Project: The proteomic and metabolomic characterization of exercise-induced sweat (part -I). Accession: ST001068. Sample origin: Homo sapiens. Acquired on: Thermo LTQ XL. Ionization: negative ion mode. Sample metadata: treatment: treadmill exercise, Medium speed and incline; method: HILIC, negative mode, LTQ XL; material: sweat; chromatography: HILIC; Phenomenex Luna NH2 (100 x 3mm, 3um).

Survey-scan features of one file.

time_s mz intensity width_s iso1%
456 115.041 1.7e4 2 -
519 128.054 1.5e4 1 -
562 100.961 1.5e4 1 -
584 107.045 1.7e4 1 -
589 107.026 1.7e4 3 -
598 186.808 1.8e4 2 -
608 140.986 1.5e4 2 -
611 166.015 1.8e4 1 -
617 100.962 1.5e4 1 -
618 107.045 1.7e4 2 -
623 114.020 1.6e4 2 -
641 111.020 1.8e4 1 -
646 111.021 1.9e4 2 -
647 178.865 1.7e4 3 -
651 137.010 1.8e4 1 -
660 108.021 1.6e4 3 -
660 166.015 1.5e4 1 -
660 115.041 1.6e4 2 -
680 186.817 1.7e4 1 -
684 140.986 1.8e4 2 -
687 148.052 1.6e4 1 -
687 128.053 1.5e4 2 -
688 108.021 1.7e4 2 -
690 129.031 1.7e4 2 -
711 186.792 1.8e4 3 -
711 114.021 1.9e4 2 -
714 100.962 1.5e4 3 -
721 140.987 1.8e4 4 -
721 123.020 1.6e4 2 -
722 100.962 1.6e4 1 -
728 186.813 1.9e4 3 -
735 186.783 1.4e4 2 -
739 101.025 1.5e4 3 -
741 135.030 1.8e4 2 -
750 166.015 1.8e4 2 -
779 137.010 1.7e4 2 -
794 137.010 1.6e4 2 -
1277 127.015 1.4e4 2 -
